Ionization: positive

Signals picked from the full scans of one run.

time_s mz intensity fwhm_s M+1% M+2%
1103 410.767 9.1e0 4 - -
1103 338.851 8.2e0 3 - -
1103 112.022 8.1e0 5 - -
1103 171.999 7.1e0 4 - -
1103 197.896 2.0e0 4 - -
1104 114.969 2.4e1 14 - -
1104 408.801 2.2e1 6 - -
1104 107.956 1.1e1 7 - -
1104 135.945 1.0e1 6 - -
1104 144.932 3.0e0 4 - -
1104 316.801 3.0e0 4 - -
1105 163.936 6.1e0 5 - -
1105 143.962 4.0e1 18 - -
1105 117.940 2.4e1 7 - -
1105 156.975 1.0e1 2 - -
1105 294.868 3.0e0 5 - -
1105 257.856 2.0e0 4 - -
1106 117.936 2.3e1 11 - -
1106 101.963 4.2e0 6 - -
1106 277.912 4.1e0 4 - -
1106 184.978 1.1e1 7 - -
1106 139.024 4.1e0 4 - -
1106 306.893 4.1e0 6 - -
1106 122.967 2.0e0 4 - -
1107 102.098 6.1e0 4 - -
1108 287.893 2.1e1 4 - -
1108 303.887 1.4e1 6 - -
1108 102.013 5.1e0 5 - -
1108 247.862 4.1e0 3 - -
1108 138.983 5.1e0 4 - -
1109 156.975 1.6e1 3 - -
1109 146.943 1.5e1 6 - -
1109 264.868 1.2e1 4 - -
1109 112.960 1.8e1 2 - -
1109 453.783 1.1e1 3 - -
1109 137.968 7.1e0 8 - -
1110 131.939 5.7e0 4 - -
1111 146.939 1.6e1 6 - -
1111 100.930 9.1e0 7 - -
1112 139.968 3.8e1 7 - -
1112 246.867 3.3e1 7 - -
1112 260.884 8.1e0 3 - -
1112 126.974 7.1e0 5 - -
1112 434.741 2.0e0 4 - -
1112 118.944 2.6e1 12 - -
1113 105.961 5.1e0 5 - -
1113 100.506 6.1e0 3 - -
1114 408.793 2.3e1 4 - -
1114 112.957 1.3e1 10 - -
1114 291.870 8.1e0 7 - -
1114 101.965 5.1e0 8 - -
1115 258.887 3.9e1 3 - -
1116 451.783 4.1e0 4 - -
1116 101.972 3.0e0 6 - -
1116 118.948 3.5e1 3 - -
1118 147.963 3.0e0 3 - -
1118 107.952 1.3e1 3 - -
1119 139.966 2.9e1 12 - -
1119 108.955 3.0e0 4 - -
1120 118.945 3.9e1 38 - -
1120 135.945 1.7e1 10 - -
1120 131.932 4.6e0 6 - -
1121 135.949 1.9e1 5 - -
1121 363.790 1.1e1 4 - -
1121 275.892 7.9e0 3 - -
1121 187.967 4.1e0 4 - -
1122 110.022 3.0e0 5 - -
1122 161.970 3.0e0 4 - -
1123 102.006 5.1e0 2 - -
1123 244.889 4.1e0 3 - -
1123 137.961 5.1e0 5 - -
1124 112.960 1.2e1 3 - -
1124 179.080 3.0e0 4 - -
1124 191.940 2.0e0 4 - -
1125 186.961 3.3e1 5 - -
1125 103.959 3.1e0 3 - -
1126 131.927 3.0e0 4 - -
1127 291.884 6.1e0 3 - -
1127 107.954 1.8e1 7 - -
1127 115.974 9.1e0 5 - -
1128 246.872 2.0e1 6 - -
1128 263.865 1.3e1 5 31 -
1128 363.797 8.1e0 5 - -
1129 338.849 3.0e0 5 - -
1129 258.887 2.3e1 7 - -
1129 102.091 6.1e0 3 - -
1132 143.960 3.4e1 13 - -
1132 262.863 1.2e1 3 - -
1132 138.974 5.1e0 3 - -
1132 300.864 4.1e0 3 - -
1132 179.071 3.0e0 3 - -
1132 186.957 2.8e1 10 - -
1132 106.981 3.0e0 6 - -
1133 512.831 5.7e0 5 - -
1133 293.847 2.0e0 5 - -
1134 151.955 2.0e0 3 - -
1134 114.978 1.0e1 4 - -
1135 146.942 2.0e1 17 - -
1135 102.950 2.0e0 6 - -
1135 111.972 8.1e0 6 - -
1135 119.950 3.0e0 4 - -
1136 159.967 2.0e1 6 - -
1136 253.851 4.1e0 6 - -
1137 100.934 9.2e0 9 - -
1138 117.939 3.1e1 19 - -
1138 102.096 6.1e0 6 - -
1138 241.886 9.1e0 4 - -
1139 142.961 1.8e1 5 - -
1139 184.995 4.1e0 4 - -
1139 115.938 4.1e0 4 - -
1139 291.849 3.0e0 4 - -
1139 143.958 2.7e1 6 - -
1140 137.965 6.1e0 6 - -
1140 145.938 3.9e1 13 - -
1141 241.881 1.0e1 11 - -
1141 151.949 4.1e0 5 - -
1141 163.945 1.4e1 6 - -
1141 112.956 5.1e0 6 - -
1142 101.970 4.1e0 6 - -
1142 186.961 3.1e1 10 - -
1142 217.862 4.1e0 4 - -
1143 140.997 8.1e0 6 - -
1143 128.956 4.0e1 5 - -
1143 193.923 6.1e0 4 - -
1143 235.918 4.1e0 3 - -
1144 259.865 6.1e0 3 - -
1144 153.962 4.1e0 4 - -
1145 156.971 6.1e0 3 - -
1146 111.968 4.1e0 10 - -
1146 130.971 3.4e1 9 - -
1146 101.963 5.1e0 6 - -
1147 100.936 1.2e1 8 - -
1148 139.023 5.1e0 6 - -
1148 128.955 3.7e1 12 - -
1149 107.954 1.5e1 8 - -
1149 145.936 3.3e1 4 - -
1149 112.956 8.1e0 4 - -
1150 143.960 3.0e1 7 - -
1150 163.942 1.8e1 4 - -
1150 106.989 2.0e0 4 - -
1151 185.993 3.0e0 4 - -
1151 130.968 3.2e1 8 - -
1151 119.939 3.0e0 5 - -
1151 119.056 2.0e0 5 - -
1152 145.932 3.1e1 10 - -
1152 107.950 1.2e1 3 - -
1153 135.949 2.8e1 10 - -
1153 100.930 5.1e0 4 - -
1153 158.006 5.1e0 4 - -
1154 112.957 5.1e0 4 - -
1154 101.045 4.1e0 3 - -
1154 391.299 4.1e0 4 - -
1155 112.966 8.1e0 5 - -
1155 136.953 4.1e0 5 - -
1155 191.941 2.0e0 5 - -
1156 146.940 1.8e1 12 - -
1156 142.962 1.9e1 6 - -
1156 106.998 6.1e0 6 - -
1157 157.996 6.1e0 4 - -
1157 186.963 2.8e1 8 - -
1157 135.950 1.9e1 5 - -
1157 156.966 6.1e0 3 - -
1157 128.035 5.1e0 4 - -
1157 154.971 4.1e0 7 - -
1158 112.960 6.1e0 5 - -
1158 241.886 1.1e1 6 - -
1158 100.934 9.4e0 5 - -
1159 184.994 8.1e0 3 - -
1159 128.955 3.4e1 10 - -
1160 107.949 1.0e1 5 - -
1160 246.865 7.1e0 3 - -
1161 140.959 4.1e0 4 - -
1161 260.884 2.9e0 3 - -
1161 143.964 2.7e1 6 - -
1162 298.089 2.0e0 5 - -
1162 118.947 3.2e1 9 - -
1162 107.954 1.3e1 10 - -
1162 408.796 8.1e0 5 - -
1163 128.035 4.1e0 4 - -
1163 111.969 4.1e0 4 - -
1163 186.959 2.7e1 4 - -
1165 195.919 1.1e1 3 - -
1165 101.969 7.1e0 5 - -
1165 221.058 3.0e0 5 - -
1166 114.077 2.0e0 4 - -
1167 112.956 6.2e0 4 - -
